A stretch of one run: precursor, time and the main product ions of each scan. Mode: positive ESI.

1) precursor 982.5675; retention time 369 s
[m/z=230.079 h=999; m/z=186.086 h=332; m/z=938.575 h=251; m/z=920.561 h=243; m/z=939.581 h=131; m/z=921.568 h=125; m/z=231.084 h=98; m/z=840.595 h=95; m/z=964.554 h=76; m/z=735.458 h=69]

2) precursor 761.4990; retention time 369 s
[m/z=491.369 h=999; m/z=545.419 h=723; m/z=613.483 h=407; m/z=492.375 h=320; m/z=546.423 h=273; m/z=321.231 h=216; m/z=531.403 h=179; m/z=614.486 h=174; m/z=759.449 h=171; m/z=277.203 h=157]

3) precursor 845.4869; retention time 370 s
[m/z=443.234 h=999; m/z=425.224 h=637; m/z=845.485 h=341; m/z=407.212 h=255; m/z=444.238 h=248; m/z=843.474 h=169; m/z=426.228 h=163; m/z=427.240 h=161; m/z=459.230 h=143; m/z=184.053 h=122]

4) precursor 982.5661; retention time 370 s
[m/z=230.079 h=999; m/z=186.086 h=282; m/z=920.566 h=249; m/z=938.579 h=184; m/z=921.564 h=142; m/z=939.581 h=109; m/z=231.080 h=108; m/z=840.598 h=104; m/z=964.551 h=89; m/z=735.461 h=81]

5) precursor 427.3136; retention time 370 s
[m/z=425.295 h=999; m/z=189.072 h=972; m/z=133.077 h=722; m/z=407.292 h=652; m/z=133.040 h=646; m/z=121.075 h=620; m/z=121.039 h=590; m/z=409.303 h=577; m/z=147.094 h=536; m/z=131.061 h=532]

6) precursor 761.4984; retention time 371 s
[m/z=491.370 h=999; m/z=545.418 h=558; m/z=613.481 h=396; m/z=492.372 h=394; m/z=546.421 h=247; m/z=443.235 h=175; m/z=614.485 h=170; m/z=277.204 h=139; m/z=531.401 h=134; m/z=263.222 h=129]

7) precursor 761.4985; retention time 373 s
[m/z=491.369 h=999; m/z=492.372 h=350; m/z=545.418 h=291; m/z=613.482 h=290; m/z=614.487 h=138; m/z=443.234 h=133; m/z=759.448 h=105; m/z=546.421 h=101; m/z=277.202 h=92; m/z=263.223 h=86]

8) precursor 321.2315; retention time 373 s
[m/z=179.123 h=999; m/z=123.055 h=746; m/z=265.165 h=597; m/z=321.232 h=425; m/z=109.037 h=244; m/z=135.056 h=201; m/z=180.125 h=97; m/z=119.059 h=95; m/z=95.057 h=89; m/z=165.106 h=86]

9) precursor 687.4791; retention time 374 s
[m/z=685.467 h=999; m/z=687.482 h=965; m/z=299.187 h=106; m/z=335.210 h=102; m/z=269.213 h=92; m/z=321.232 h=80; m/z=391.238 h=78; m/z=317.199 h=77; m/z=267.196 h=76; m/z=393.253 h=64]

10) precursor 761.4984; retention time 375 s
[m/z=491.369 h=999; m/z=492.372 h=344; m/z=613.482 h=330; m/z=443.235 h=303; m/z=545.415 h=194; m/z=759.448 h=142; m/z=614.486 h=142; m/z=184.053 h=134; m/z=277.204 h=127; m/z=425.223 h=119]

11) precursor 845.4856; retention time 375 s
[m/z=443.235 h=999; m/z=845.483 h=646; m/z=463.277 h=633; m/z=425.224 h=306; m/z=444.238 h=274; m/z=843.471 h=240; m/z=464.278 h=200; m/z=459.231 h=166; m/z=184.054 h=162; m/z=427.239 h=156]

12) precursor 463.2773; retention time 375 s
[m/z=463.277 h=999; m/z=355.215 h=349; m/z=356.218 h=79; m/z=373.225 h=14; m/z=131.022 h=11; m/z=357.219 h=10; m/z=165.070 h=9; m/z=461.352 h=6]

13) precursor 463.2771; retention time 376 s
[m/z=463.276 h=999; m/z=355.215 h=338; m/z=356.219 h=87; m/z=131.022 h=15; m/z=373.223 h=14; m/z=357.219 h=12; m/z=165.071 h=6]

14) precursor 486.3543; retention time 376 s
[m/z=315.220 h=999; m/z=149.110 h=461; m/z=191.087 h=263; m/z=316.222 h=223; m/z=219.193 h=190; m/z=245.137 h=188; m/z=483.334 h=129; m/z=447.286 h=123; m/z=198.997 h=108; m/z=147.094 h=102]

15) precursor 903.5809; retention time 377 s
[m/z=463.279 h=999; m/z=901.592 h=335; m/z=184.053 h=333; m/z=464.282 h=283; m/z=900.595 h=245; m/z=321.230 h=188; m/z=465.284 h=139; m/z=173.112 h=132; m/z=899.633 h=124; m/z=285.210 h=120]

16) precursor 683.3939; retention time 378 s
[m/z=249.133 h=999; m/z=585.414 h=733; m/z=137.035 h=384; m/z=586.418 h=267; m/z=267.145 h=229; m/z=250.137 h=166; m/z=221.135 h=128; m/z=203.125 h=105; m/z=213.110 h=80; m/z=175.127 h=71]

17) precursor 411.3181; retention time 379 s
[m/z=173.075 h=999; m/z=191.087 h=960; m/z=175.091 h=240; m/z=174.079 h=163; m/z=393.308 h=141; m/z=145.077 h=124; m/z=215.126 h=94; m/z=192.090 h=87; m/z=411.316 h=81; m/z=187.093 h=75]

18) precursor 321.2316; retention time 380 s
[m/z=179.122 h=999; m/z=123.055 h=631; m/z=265.165 h=412; m/z=321.229 h=401; m/z=135.056 h=191; m/z=109.035 h=109; m/z=121.073 h=86; m/z=149.074 h=69; m/z=107.057 h=68; m/z=180.126 h=62]

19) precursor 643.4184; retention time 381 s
[m/z=643.418 h=999; m/z=307.141 h=532; m/z=321.231 h=462; m/z=322.234 h=94; m/z=308.145 h=76; m/z=363.169 h=72; m/z=641.433 h=62; m/z=337.265 h=45; m/z=265.165 h=43; m/z=179.122 h=41]

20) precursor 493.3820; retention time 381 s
[m/z=493.381 h=999; m/z=355.217 h=905; m/z=449.298 h=547; m/z=491.366 h=537; m/z=491.325 h=235; m/z=356.216 h=205; m/z=81.039 h=156; m/z=95.056 h=142; m/z=315.221 h=142; m/z=186.085 h=136]

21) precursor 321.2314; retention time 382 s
[m/z=179.122 h=999; m/z=123.055 h=545; m/z=265.166 h=392; m/z=321.231 h=362; m/z=135.055 h=121; m/z=180.126 h=96; m/z=266.166 h=77; m/z=109.039 h=75; m/z=247.153 h=54; m/z=303.219 h=51]

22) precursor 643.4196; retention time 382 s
[m/z=643.420 h=999; m/z=321.232 h=255; m/z=319.216 h=61; m/z=307.140 h=59; m/z=322.235 h=50; m/z=641.429 h=39; m/z=265.165 h=32; m/z=172.113 h=17; m/z=363.166 h=12; m/z=179.124 h=11]

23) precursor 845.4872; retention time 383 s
[m/z=443.236 h=999; m/z=444.239 h=246; m/z=845.488 h=240; m/z=425.226 h=144; m/z=427.239 h=127; m/z=415.202 h=115; m/z=843.482 h=86; m/z=409.228 h=78; m/z=459.230 h=76; m/z=269.214 h=53]

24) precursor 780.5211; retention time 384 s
[m/z=639.498 h=999; m/z=359.249 h=567; m/z=640.503 h=515; m/z=303.220 h=340; m/z=360.251 h=141; m/z=175.127 h=107; m/z=780.518 h=105; m/z=641.503 h=102; m/z=337.263 h=79; m/z=306.267 h=65]

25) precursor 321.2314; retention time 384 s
[m/z=179.122 h=999; m/z=123.055 h=544; m/z=265.165 h=378; m/z=321.232 h=348; m/z=109.038 h=131; m/z=180.126 h=123; m/z=135.056 h=115; m/z=137.072 h=70; m/z=303.221 h=69; m/z=266.168 h=63]

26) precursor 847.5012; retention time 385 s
[m/z=443.235 h=999; m/z=444.239 h=233; m/z=845.481 h=132; m/z=415.203 h=122; m/z=425.224 h=116; m/z=847.500 h=91; m/z=409.228 h=50; m/z=325.202 h=46; m/z=445.243 h=44; m/z=426.227 h=43]

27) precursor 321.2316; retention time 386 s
[m/z=179.123 h=999; m/z=123.055 h=510; m/z=321.232 h=319; m/z=265.166 h=308; m/z=109.038 h=123; m/z=180.126 h=114; m/z=135.056 h=70; m/z=303.223 h=50; m/z=119.060 h=37; m/z=161.111 h=35]

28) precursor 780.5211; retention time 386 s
[m/z=639.500 h=999; m/z=359.248 h=499; m/z=640.501 h=464; m/z=184.052 h=374; m/z=303.222 h=333; m/z=679.490 h=168; m/z=360.253 h=164; m/z=597.486 h=156; m/z=777.479 h=142; m/z=777.548 h=128]

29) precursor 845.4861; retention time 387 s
[m/z=443.235 h=999; m/z=444.238 h=279; m/z=845.483 h=110; m/z=415.203 h=107; m/z=425.224 h=94; m/z=409.227 h=75; m/z=427.239 h=60; m/z=445.242 h=50; m/z=407.212 h=42; m/z=426.228 h=38]

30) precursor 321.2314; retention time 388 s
[m/z=123.055 h=999; m/z=265.166 h=834; m/z=179.122 h=784; m/z=321.231 h=691; m/z=135.057 h=129; m/z=109.038 h=129; m/z=180.126 h=111; m/z=266.170 h=93; m/z=137.072 h=89; m/z=124.058 h=85]

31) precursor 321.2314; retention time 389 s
[m/z=123.055 h=999; m/z=265.165 h=760; m/z=321.231 h=524; m/z=179.123 h=377; m/z=135.056 h=113; m/z=266.169 h=95; m/z=109.037 h=94; m/z=124.058 h=89; m/z=303.218 h=79; m/z=137.072 h=79]

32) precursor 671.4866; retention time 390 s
[m/z=671.488 h=999; m/z=669.474 h=458; m/z=375.241 h=68; m/z=319.211 h=52; m/z=373.189 h=48; m/z=335.248 h=46; m/z=159.095 h=40; m/z=109.073 h=38; m/z=575.502 h=37; m/z=277.203 h=36]

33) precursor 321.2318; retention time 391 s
[m/z=123.055 h=999; m/z=265.166 h=693; m/z=179.123 h=633; m/z=321.231 h=445; m/z=135.056 h=165; m/z=109.038 h=140; m/z=137.072 h=102; m/z=124.058 h=94; m/z=266.169 h=92; m/z=121.075 h=72]

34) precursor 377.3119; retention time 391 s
[m/z=157.079 h=999; m/z=377.311 h=727; m/z=159.095 h=602; m/z=375.296 h=216; m/z=158.083 h=122; m/z=249.149 h=104; m/z=149.110 h=102; m/z=171.096 h=93; m/z=160.098 h=92; m/z=250.156 h=89]

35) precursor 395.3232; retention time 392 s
[m/z=375.296 h=999; m/z=249.148 h=598; m/z=250.155 h=498; m/z=157.080 h=430; m/z=251.164 h=380; m/z=211.130 h=316; m/z=69.037 h=291; m/z=209.114 h=280; m/z=197.113 h=250; m/z=235.132 h=247]

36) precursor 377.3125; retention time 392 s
[m/z=157.079 h=999; m/z=377.312 h=723; m/z=375.296 h=548; m/z=159.095 h=506; m/z=249.148 h=350; m/z=250.155 h=275; m/z=158.083 h=145; m/z=149.110 h=139; m/z=107.059 h=137; m/z=251.166 h=127]

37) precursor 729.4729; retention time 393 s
[m/z=531.402 h=999; m/z=491.368 h=891; m/z=532.405 h=350; m/z=492.372 h=343; m/z=613.481 h=199; m/z=631.488 h=186; m/z=727.456 h=139; m/z=109.074 h=137; m/z=263.223 h=136; m/z=277.203 h=117]

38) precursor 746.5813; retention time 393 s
[m/z=653.475 h=999; m/z=443.236 h=660; m/z=743.452 h=275; m/z=613.481 h=228; m/z=444.239 h=225; m/z=411.242 h=194; m/z=491.370 h=190; m/z=390.268 h=174; m/z=744.462 h=162; m/z=635.465 h=157]

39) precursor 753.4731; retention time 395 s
[m/z=655.492 h=999; m/z=653.476 h=719; m/z=656.498 h=468; m/z=753.479 h=360; m/z=751.455 h=308; m/z=654.481 h=300; m/z=319.215 h=240; m/z=657.499 h=120; m/z=337.227 h=106; m/z=635.463 h=98]

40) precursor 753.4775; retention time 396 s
[m/z=653.477 h=999; m/z=655.495 h=957; m/z=753.486 h=465; m/z=656.499 h=440; m/z=751.455 h=409; m/z=654.482 h=403; m/z=319.217 h=273; m/z=635.464 h=163; m/z=599.501 h=100; m/z=337.228 h=98]

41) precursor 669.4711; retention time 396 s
[m/z=669.471 h=999; m/z=667.457 h=921; m/z=317.199 h=336; m/z=373.227 h=310; m/z=341.198 h=110; m/z=319.215 h=87; m/z=318.201 h=65; m/z=374.231 h=56; m/z=391.236 h=49; m/z=666.497 h=49]

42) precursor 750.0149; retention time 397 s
[m/z=653.475 h=999; m/z=655.492 h=760; m/z=654.480 h=400; m/z=747.479 h=274; m/z=656.498 h=270; m/z=319.215 h=180; m/z=651.457 h=172; m/z=271.227 h=149; m/z=491.371 h=145; m/z=573.488 h=142]

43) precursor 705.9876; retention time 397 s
[m/z=133.061 h=999; m/z=703.503 h=767; m/z=173.111 h=664; m/z=177.092 h=635; m/z=144.053 h=575; m/z=89.030 h=526; m/z=301.202 h=520; m/z=269.213 h=464; m/z=321.233 h=447; m/z=255.197 h=381]

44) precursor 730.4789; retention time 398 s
[m/z=491.369 h=999; m/z=573.486 h=717; m/z=727.457 h=565; m/z=531.401 h=557; m/z=730.479 h=472; m/z=629.478 h=391; m/z=728.462 h=381; m/z=301.205 h=371; m/z=425.222 h=342; m/z=492.370 h=337]

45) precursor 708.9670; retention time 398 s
[m/z=708.966 h=999; m/z=391.238 h=620; m/z=321.231 h=499; m/z=705.513 h=331; m/z=613.481 h=319; m/z=611.466 h=313; m/z=417.256 h=260; m/z=706.498 h=231; m/z=573.489 h=209; m/z=337.262 h=174]

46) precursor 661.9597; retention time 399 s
[m/z=133.061 h=999; m/z=177.091 h=763; m/z=166.068 h=475; m/z=89.030 h=455; m/z=144.053 h=392; m/z=659.425 h=291; m/z=659.458 h=260; m/z=188.083 h=221; m/z=221.121 h=218; m/z=357.196 h=178]

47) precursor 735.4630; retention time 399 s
[m/z=301.204 h=999; m/z=735.463 h=637; m/z=573.486 h=620; m/z=335.247 h=362; m/z=637.482 h=351; m/z=473.226 h=313; m/z=357.233 h=298; m/z=638.486 h=253; m/z=302.206 h=245; m/z=574.491 h=234]

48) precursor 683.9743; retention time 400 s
[m/z=299.188 h=999; m/z=681.471 h=911; m/z=269.213 h=732; m/z=301.204 h=514; m/z=682.459 h=514; m/z=321.234 h=412; m/z=285.212 h=404; m/z=133.063 h=380; m/z=317.199 h=363; m/z=177.091 h=361]

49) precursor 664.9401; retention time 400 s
[m/z=664.938 h=999; m/z=317.197 h=167; m/z=373.225 h=149; m/z=661.473 h=146; m/z=662.452 h=127; m/z=279.219 h=118; m/z=166.067 h=102; m/z=177.092 h=100; m/z=133.061 h=97; m/z=144.054 h=89]

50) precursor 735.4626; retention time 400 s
[m/z=301.204 h=999; m/z=573.487 h=395; m/z=735.463 h=385; m/z=637.483 h=337; m/z=357.234 h=302; m/z=473.226 h=297; m/z=574.489 h=217; m/z=302.207 h=209; m/z=455.213 h=154; m/z=303.218 h=153]

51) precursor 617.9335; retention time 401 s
[m/z=133.061 h=999; m/z=177.092 h=772; m/z=615.458 h=724; m/z=540.005 h=617; m/z=144.054 h=608; m/z=89.030 h=409; m/z=166.068 h=339; m/z=221.121 h=291; m/z=477.987 h=289; m/z=188.084 h=251]

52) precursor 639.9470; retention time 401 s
[m/z=133.061 h=999; m/z=321.231 h=972; m/z=637.438 h=708; m/z=177.092 h=665; m/z=343.215 h=639; m/z=637.388 h=495; m/z=638.442 h=477; m/z=319.216 h=463; m/z=144.053 h=441; m/z=89.030 h=434]

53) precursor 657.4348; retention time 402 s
[m/z=657.435 h=999; m/z=321.157 h=457; m/z=322.159 h=96; m/z=377.185 h=73; m/z=337.263 h=27; m/z=378.188 h=15; m/z=323.162 h=14; m/z=321.232 h=11; m/z=655.485 h=10; m/z=655.458 h=8]

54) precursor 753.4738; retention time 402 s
[m/z=655.495 h=999; m/z=319.216 h=765; m/z=656.497 h=405; m/z=337.228 h=162; m/z=753.470 h=159; m/z=320.221 h=153; m/z=653.481 h=126; m/z=657.499 h=115; m/z=277.204 h=95; m/z=599.504 h=86]

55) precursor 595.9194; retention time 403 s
[m/z=177.092 h=999; m/z=133.061 h=976; m/z=593.434 h=911; m/z=89.030 h=718; m/z=144.052 h=601; m/z=166.068 h=432; m/z=188.082 h=424; m/z=191.161 h=416; m/z=209.173 h=406; m/z=295.216 h=380]

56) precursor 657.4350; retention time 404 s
[m/z=657.435 h=999; m/z=321.157 h=130; m/z=377.185 h=31; m/z=322.159 h=27; m/z=655.450 h=18; m/z=335.247 h=15; m/z=321.232 h=14; m/z=378.191 h=10; m/z=336.248 h=8; m/z=359.211 h=8]

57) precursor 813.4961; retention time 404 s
[m/z=425.224 h=999; m/z=813.497 h=911; m/z=426.229 h=503; m/z=811.482 h=345; m/z=407.213 h=341; m/z=409.230 h=244; m/z=411.245 h=189; m/z=427.237 h=179; m/z=184.053 h=102; m/z=408.217 h=102]

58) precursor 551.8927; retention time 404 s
[m/z=549.433 h=999; m/z=133.061 h=976; m/z=177.089 h=580; m/z=89.029 h=563; m/z=549.358 h=528; m/z=457.359 h=397; m/z=377.207 h=363; m/z=548.440 h=324; m/z=121.076 h=314; m/z=119.058 h=303]

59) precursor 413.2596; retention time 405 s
[m/z=413.259 h=999; m/z=301.129 h=493; m/z=188.997 h=217; m/z=302.132 h=111; m/z=411.337 h=86; m/z=175.091 h=41; m/z=170.983 h=37; m/z=109.073 h=31; m/z=119.059 h=30; m/z=159.095 h=30]

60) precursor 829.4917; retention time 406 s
[m/z=443.235 h=999; m/z=444.239 h=236; m/z=427.240 h=118; m/z=425.224 h=104; m/z=411.245 h=66; m/z=829.493 h=60; m/z=441.219 h=59; m/z=409.227 h=59; m/z=407.211 h=56; m/z=426.229 h=46]

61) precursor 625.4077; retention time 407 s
[m/z=625.407 h=999; m/z=622.028 h=823; m/z=289.128 h=459; m/z=623.032 h=170; m/z=540.005 h=94; m/z=345.158 h=92; m/z=290.132 h=84; m/z=477.987 h=41; m/z=558.017 h=32; m/z=337.262 h=26]

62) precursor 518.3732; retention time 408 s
[m/z=361.184 h=999; m/z=417.248 h=486; m/z=184.053 h=368; m/z=305.119 h=349; m/z=362.187 h=279; m/z=473.314 h=127; m/z=418.251 h=118; m/z=249.054 h=66; m/z=306.119 h=65; m/z=135.090 h=55]

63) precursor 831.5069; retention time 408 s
[m/z=831.505 h=999; m/z=443.235 h=654; m/z=447.246 h=611; m/z=427.240 h=234; m/z=444.239 h=209; m/z=409.230 h=196; m/z=829.489 h=193; m/z=441.222 h=172; m/z=297.230 h=143; m/z=425.224 h=125]

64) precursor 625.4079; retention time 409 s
[m/z=622.029 h=999; m/z=625.408 h=964; m/z=623.031 h=261; m/z=289.129 h=128; m/z=540.005 h=119; m/z=477.988 h=52; m/z=623.479 h=44; m/z=345.156 h=39; m/z=333.228 h=36; m/z=319.214 h=33]

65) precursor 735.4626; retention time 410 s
[m/z=619.468 h=999; m/z=637.481 h=810; m/z=735.467 h=719; m/z=733.549 h=658; m/z=620.473 h=478; m/z=733.478 h=467; m/z=597.486 h=462; m/z=321.230 h=444; m/z=638.488 h=412; m/z=717.448 h=404]

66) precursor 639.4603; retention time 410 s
[m/z=343.215 h=999; m/z=319.213 h=881; m/z=321.231 h=412; m/z=344.218 h=220; m/z=320.216 h=201; m/z=322.234 h=108; m/z=301.203 h=103; m/z=637.392 h=41; m/z=345.221 h=32; m/z=636.492 h=31]

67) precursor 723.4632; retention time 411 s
[m/z=289.204 h=999; m/z=625.481 h=430; m/z=345.232 h=348; m/z=274.239 h=220; m/z=626.486 h=215; m/z=409.227 h=214; m/z=321.231 h=204; m/z=337.262 h=189; m/z=290.207 h=182; m/z=425.223 h=169]

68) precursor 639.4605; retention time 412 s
[m/z=319.213 h=999; m/z=343.215 h=523; m/z=321.231 h=287; m/z=320.217 h=247; m/z=344.218 h=146; m/z=301.201 h=145; m/z=322.235 h=73; m/z=335.246 h=24; m/z=302.206 h=24; m/z=637.476 h=18]

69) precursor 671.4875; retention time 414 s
[m/z=671.488 h=999; m/z=335.210 h=121; m/z=669.474 h=35; m/z=391.237 h=31; m/z=571.469 h=29; m/z=337.265 h=26; m/z=349.224 h=26; m/z=336.213 h=23; m/z=531.363 h=22; m/z=351.242 h=16]

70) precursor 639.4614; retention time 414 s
[m/z=319.213 h=999; m/z=343.214 h=415; m/z=321.231 h=329; m/z=320.216 h=247; m/z=317.199 h=158; m/z=344.220 h=135; m/z=322.234 h=71; m/z=301.202 h=63; m/z=637.478 h=47; m/z=318.200 h=38]

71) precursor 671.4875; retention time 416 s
[m/z=671.487 h=999; m/z=335.209 h=109; m/z=391.240 h=38; m/z=669.470 h=38; m/z=337.263 h=34; m/z=319.219 h=27; m/z=337.224 h=24; m/z=336.210 h=21; m/z=349.228 h=20; m/z=393.256 h=18]

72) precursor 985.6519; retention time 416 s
[m/z=985.651 h=999; m/z=655.404 h=90; m/z=811.522 h=81; m/z=812.524 h=36; m/z=656.408 h=26; m/z=637.395 h=21; m/z=509.344 h=20; m/z=353.224 h=19; m/z=481.271 h=18; m/z=983.628 h=17]

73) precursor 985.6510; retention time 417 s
[m/z=985.650 h=999; m/z=655.404 h=86; m/z=811.523 h=78; m/z=812.529 h=37; m/z=481.273 h=32; m/z=656.408 h=29; m/z=637.391 h=17; m/z=353.220 h=15; m/z=983.636 h=14; m/z=657.412 h=10]

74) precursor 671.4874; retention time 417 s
[m/z=671.487 h=999; m/z=335.208 h=101; m/z=669.470 h=54; m/z=391.239 h=49; m/z=337.265 h=47; m/z=321.233 h=32; m/z=319.215 h=29; m/z=349.224 h=24; m/z=336.215 h=22; m/z=393.251 h=22]

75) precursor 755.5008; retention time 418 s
[m/z=597.486 h=999; m/z=598.491 h=445; m/z=261.207 h=282; m/z=337.263 h=270; m/z=599.498 h=173; m/z=317.235 h=137; m/z=461.200 h=121; m/z=661.481 h=119; m/z=263.223 h=98; m/z=243.195 h=93]

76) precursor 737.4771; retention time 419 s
[m/z=303.220 h=999; m/z=619.470 h=822; m/z=639.499 h=449; m/z=717.449 h=427; m/z=620.473 h=365; m/z=597.488 h=327; m/z=359.249 h=307; m/z=475.241 h=282; m/z=304.224 h=236; m/z=640.502 h=212]

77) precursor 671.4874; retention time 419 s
[m/z=671.486 h=999; m/z=669.472 h=236; m/z=319.215 h=155; m/z=393.255 h=141; m/z=335.210 h=127; m/z=337.262 h=87; m/z=391.236 h=66; m/z=411.265 h=65; m/z=637.444 h=60; m/z=321.232 h=59]

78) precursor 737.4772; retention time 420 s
[m/z=303.220 h=999; m/z=619.469 h=840; m/z=717.450 h=495; m/z=639.499 h=375; m/z=620.473 h=362; m/z=597.488 h=330; m/z=359.249 h=282; m/z=475.241 h=260; m/z=304.223 h=224; m/z=640.502 h=217]

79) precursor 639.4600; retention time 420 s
[m/z=343.215 h=999; m/z=321.231 h=882; m/z=319.212 h=750; m/z=322.233 h=256; m/z=179.085 h=254; m/z=317.197 h=233; m/z=344.219 h=218; m/z=359.211 h=158; m/z=311.185 h=158; m/z=341.197 h=152]

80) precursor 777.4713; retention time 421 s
[m/z=661.482 h=999; m/z=662.484 h=500; m/z=759.460 h=459; m/z=639.498 h=194; m/z=760.461 h=163; m/z=359.249 h=155; m/z=184.053 h=137; m/z=663.488 h=126; m/z=597.484 h=116; m/z=303.221 h=98]

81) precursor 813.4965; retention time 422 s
[m/z=425.223 h=999; m/z=411.243 h=726; m/z=407.212 h=528; m/z=426.227 h=269; m/z=412.248 h=189; m/z=408.216 h=164; m/z=813.496 h=145; m/z=427.237 h=115; m/z=811.583 h=46; m/z=140.993 h=45]

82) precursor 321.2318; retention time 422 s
[m/z=179.123 h=999; m/z=123.054 h=522; m/z=321.231 h=415; m/z=265.166 h=406; m/z=180.129 h=83; m/z=109.038 h=74; m/z=133.076 h=63; m/z=135.057 h=61; m/z=145.078 h=58; m/z=121.073 h=56]

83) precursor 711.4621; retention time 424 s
[m/z=613.481 h=999; m/z=321.231 h=723; m/z=179.122 h=583; m/z=277.203 h=565; m/z=614.483 h=527; m/z=276.255 h=373; m/z=575.502 h=201; m/z=359.211 h=149; m/z=322.233 h=148; m/z=351.243 h=141]

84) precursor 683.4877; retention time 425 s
[m/z=683.488 h=999; m/z=347.209 h=240; m/z=403.236 h=80; m/z=321.228 h=41; m/z=681.471 h=40; m/z=348.213 h=36; m/z=680.499 h=32; m/z=655.493 h=27; m/z=282.265 h=26; m/z=387.243 h=26]

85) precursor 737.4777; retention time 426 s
[m/z=303.220 h=999; m/z=636.469 h=580; m/z=639.498 h=560; m/z=619.471 h=521; m/z=475.240 h=360; m/z=359.248 h=314; m/z=620.476 h=290; m/z=304.223 h=277; m/z=640.504 h=258; m/z=597.485 h=248]

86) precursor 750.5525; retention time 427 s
[m/z=750.552 h=999; m/z=496.325 h=5]

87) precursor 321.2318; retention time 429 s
[m/z=179.123 h=999; m/z=123.055 h=567; m/z=321.232 h=358; m/z=265.165 h=358; m/z=135.057 h=117; m/z=109.038 h=102; m/z=137.073 h=88; m/z=180.126 h=82; m/z=303.219 h=82; m/z=124.060 h=60]

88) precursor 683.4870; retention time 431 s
[m/z=683.486 h=999; m/z=664.625 h=122; m/z=329.197 h=118; m/z=282.265 h=118; m/z=665.471 h=73; m/z=403.238 h=68; m/z=300.282 h=67; m/z=347.209 h=58; m/z=264.254 h=52; m/z=109.074 h=49]

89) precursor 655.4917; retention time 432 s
[m/z=655.492 h=999; m/z=653.476 h=96; m/z=319.213 h=47; m/z=375.243 h=28; m/z=303.221 h=27; m/z=317.201 h=26; m/z=337.265 h=21; m/z=621.449 h=15; m/z=320.220 h=13; m/z=321.231 h=13]

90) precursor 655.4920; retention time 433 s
[m/z=655.492 h=999; m/z=303.221 h=91; m/z=319.213 h=47; m/z=653.474 h=34; m/z=337.264 h=32; m/z=179.123 h=20; m/z=375.241 h=19; m/z=304.223 h=18; m/z=305.235 h=13; m/z=320.220 h=11]

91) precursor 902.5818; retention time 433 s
[m/z=599.503 h=999; m/z=600.506 h=435; m/z=601.509 h=104; m/z=220.019 h=90; m/z=818.538 h=61; m/z=304.067 h=51; m/z=188.072 h=47; m/z=263.223 h=43; m/z=268.044 h=37; m/z=286.056 h=33]

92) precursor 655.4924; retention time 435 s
[m/z=655.492 h=999; m/z=303.220 h=202; m/z=319.213 h=55; m/z=337.263 h=51; m/z=304.224 h=35; m/z=375.242 h=30; m/z=179.123 h=29; m/z=305.236 h=22; m/z=653.478 h=18; m/z=275.224 h=18]

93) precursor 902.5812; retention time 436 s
[m/z=599.504 h=999; m/z=600.508 h=425; m/z=601.512 h=104; m/z=304.067 h=59; m/z=220.021 h=53; m/z=818.537 h=43; m/z=263.226 h=42; m/z=268.044 h=39; m/z=188.072 h=37; m/z=899.604 h=36]

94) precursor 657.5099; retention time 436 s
[m/z=303.220 h=999; m/z=657.511 h=657; m/z=655.491 h=643; m/z=304.223 h=226; m/z=337.263 h=201; m/z=179.123 h=146; m/z=377.259 h=122; m/z=305.233 h=109; m/z=654.480 h=98; m/z=275.223 h=88]

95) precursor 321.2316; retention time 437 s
[m/z=179.122 h=999; m/z=123.055 h=580; m/z=265.164 h=497; m/z=321.230 h=438; m/z=135.055 h=164; m/z=109.038 h=107; m/z=319.156 h=75; m/z=124.058 h=74; m/z=247.154 h=64; m/z=137.072 h=60]

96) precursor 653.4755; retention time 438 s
[m/z=653.475 h=999; m/z=317.198 h=99; m/z=373.226 h=34; m/z=303.220 h=32; m/z=318.202 h=25; m/z=337.264 h=20; m/z=321.232 h=16; m/z=319.211 h=13; m/z=374.229 h=9; m/z=333.232 h=9]

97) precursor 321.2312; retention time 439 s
[m/z=179.122 h=999; m/z=123.054 h=432; m/z=321.230 h=336; m/z=265.166 h=281; m/z=109.037 h=128; m/z=180.127 h=121; m/z=135.056 h=110; m/z=193.140 h=65; m/z=124.057 h=36; m/z=121.076 h=31]

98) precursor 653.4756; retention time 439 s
[m/z=653.475 h=999; m/z=317.197 h=144; m/z=373.226 h=58; m/z=318.201 h=30; m/z=337.263 h=21; m/z=303.221 h=11; m/z=333.228 h=11; m/z=321.232 h=9; m/z=374.230 h=9; m/z=338.268 h=8]

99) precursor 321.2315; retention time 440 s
[m/z=179.123 h=999; m/z=321.233 h=387; m/z=123.054 h=368; m/z=265.166 h=311; m/z=135.055 h=104; m/z=109.037 h=99; m/z=180.125 h=91; m/z=107.058 h=80; m/z=266.168 h=53; m/z=121.073 h=51]

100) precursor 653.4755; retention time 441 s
[m/z=653.475 h=999; m/z=317.198 h=163; m/z=373.226 h=47; m/z=318.200 h=45; m/z=337.264 h=26; m/z=333.228 h=24; m/z=319.211 h=20; m/z=335.248 h=18; m/z=343.214 h=17; m/z=303.220 h=14]

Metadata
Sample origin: Collybia cookei
Acquired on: impact HD
Extract: methanol
Material: mushroom fruiting body tissue
Setting: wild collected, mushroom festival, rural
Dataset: Mount Pisgah Mushrooms 2019 Samples
Keywords: Mushrooms, Mount Pisgah
